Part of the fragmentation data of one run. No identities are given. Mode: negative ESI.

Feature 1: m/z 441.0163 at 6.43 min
96.9589	9
333.1880	5
380.9800	6
441.0169	100

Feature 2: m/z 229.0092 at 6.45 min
229.0094	100

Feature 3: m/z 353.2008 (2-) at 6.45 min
60.9882	5
77.1798	5
96.9590	28
110.0134	4
128.9206	4
131.8728	4
256.3395	4
266.9883	8
277.5631	4
289.3987	4
312.9929	5
323.7293	4
346.3633	5
353.2012	100

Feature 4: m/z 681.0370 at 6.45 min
60.9866	87
60.9898	81
119.0186	52
271.9148	48
302.2383	100
367.7907	56
551.6340	56
650.0554	61

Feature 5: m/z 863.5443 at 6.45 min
60.9851	56
160.1961	38
176.7953	51
213.0143	100
300.9112	39
849.1354	57

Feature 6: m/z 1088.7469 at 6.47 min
143.1174	48
144.1029	25
155.0813	48
176.8096	26
186.1244	48
197.1285	100
252.8725	27
256.2043	26
326.8731	25
474.1468	25
630.3622	24
708.8650	29
781.6562	27
1088.7518	40

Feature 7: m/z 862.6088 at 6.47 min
60.9863	100
131.0007	38
213.0141	61
265.2464	53
302.1882	80

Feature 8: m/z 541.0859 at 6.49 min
60.9046	10
77.0055	8
140.8392	8
213.0133	64
215.1169	63
398.3997	8
497.0948	100

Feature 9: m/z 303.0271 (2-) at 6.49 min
50.4671	11
50.6888	12
60.5027	12
60.6378	16
65.7545	10
95.8907	13
144.1899	12
176.5062	13
178.4104	13
216.9891	26
218.9657	26
257.0213	100
262.9919	15
282.9754	21

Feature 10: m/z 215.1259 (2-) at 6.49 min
65.2738	15
65.4493	14
88.5547	14
122.8930	53
125.8721	66
128.9948	32
157.8623	27
166.9924	70
167.0065	19
186.8961	41
194.9868	100
195.0058	21
215.1263	15
218.9738	29

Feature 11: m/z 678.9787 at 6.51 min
59.0095	15
166.9916	100
308.9270	14
314.9837	15
338.7740	16
647.5820	19

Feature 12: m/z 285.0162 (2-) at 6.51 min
54.7079	7
60.6896	13
140.2418	6
167.0248	6
178.9923	10
206.6895	7
216.9884	18
217.4493	15
217.4734	17
244.9823	13
257.0213	100
264.9896	32

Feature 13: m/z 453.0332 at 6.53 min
64.0671	7
83.8774	7
83.8969	7
84.1111	6
110.9137	7
143.0106	23
179.1394	9
213.0140	56
313.7377	8
367.7999	7
377.3802	9
453.0341	100

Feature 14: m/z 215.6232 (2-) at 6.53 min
51.6912	25
58.8542	25
60.6369	28
65.2502	24
90.4775	28
116.9950	26
122.8930	54
125.8724	100
128.9949	30
157.8625	30
166.9925	75
186.8970	28
194.9870	88
218.9526	71

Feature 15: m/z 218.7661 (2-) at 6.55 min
51.1264	20
60.7790	34
114.8220	21
132.9903	32
154.9923	25
170.9867	75
178.9926	52
179.0098	23
190.9899	28
193.7219	21
198.9801	100
198.9991	89
216.0722	85

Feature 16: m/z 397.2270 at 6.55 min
80.0829	12
96.9590	26
216.0586	35
216.0844	39
290.9863	14
302.1921	16
369.0898	14
397.2262	100

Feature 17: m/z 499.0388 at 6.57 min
302.1911	30
308.8001	18
323.7669	17
453.0309	100

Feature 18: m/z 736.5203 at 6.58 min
60.9915	12
109.0077	7
225.7405	6
258.9910	5
347.7047	6
632.9980	6
706.5567	7
736.5225	100

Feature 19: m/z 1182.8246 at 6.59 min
92.6036	23
132.8682	24
217.3440	100
607.6340	34

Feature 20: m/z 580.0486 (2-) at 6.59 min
60.9895	22
144.4915	10
167.0813	9
184.4908	10
189.0824	12
210.0153	11
244.3254	11
387.9221	11
565.8463	9
580.0477	100

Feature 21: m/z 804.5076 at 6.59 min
60.9855	100
101.9253	36
107.0764	50
183.8374	43
302.1881	83
663.5143	43

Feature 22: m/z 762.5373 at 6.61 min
217.9919	45
362.9205	20
499.4748	22
519.8920	24
614.5210	21
762.5363	100

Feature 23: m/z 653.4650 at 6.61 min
60.9859	100
65.9255	39
121.8465	43
125.0966	79
295.8855	41

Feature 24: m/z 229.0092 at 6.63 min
229.0091	100

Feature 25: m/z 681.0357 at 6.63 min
60.9869	100
60.9901	84
270.0816	56
370.1848	61
452.0388	54
613.2281	47
681.0319	62

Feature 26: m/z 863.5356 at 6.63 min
107.9780	43
134.9555	47
146.0312	39
213.0141	100
224.7821	43
324.8946	42
435.0198	48
632.9696	48

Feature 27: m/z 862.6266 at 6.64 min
60.9846	100
98.0736	48
213.0143	98
275.7635	48
756.8446	61

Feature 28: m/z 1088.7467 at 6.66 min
143.1180	32
155.0820	42
163.8172	28
186.1234	31
197.1288	100
219.2029	23
256.2024	31
278.7977	29
302.1957	35
517.8246	27
1059.3113	32

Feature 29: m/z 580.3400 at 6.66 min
52.0147	14
86.8754	14
126.0756	15
220.1456	39
221.1544	44
272.8904	14
325.8889	16
346.1774	33
367.0356	17
391.1742	43
396.0126	16
540.6196	15
580.3416	100

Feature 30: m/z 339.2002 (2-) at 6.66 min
58.3589	2
60.9911	2
60.9943	3
130.4902	2
183.0114	7
206.8625	2
216.6806	3
216.7169	2
278.9872	4
290.3260	2
290.9866	5
298.9935	6
318.9841	7
339.2000	100

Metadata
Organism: Mus musculus
MS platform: Thermo Q Exactive HF-X Orbitrap
Genotype: wild type
Strain: C57BL/6J
Extract: water/methanol/MTBE liquid-liquid partition
Material: liver
Method: reversed phase C18 lipidomics, positive/negative switching
Sample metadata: chromatography: Reversed phase; Acquity BEH C18 (100 x 2.1mm, 1.7um)
Dataset: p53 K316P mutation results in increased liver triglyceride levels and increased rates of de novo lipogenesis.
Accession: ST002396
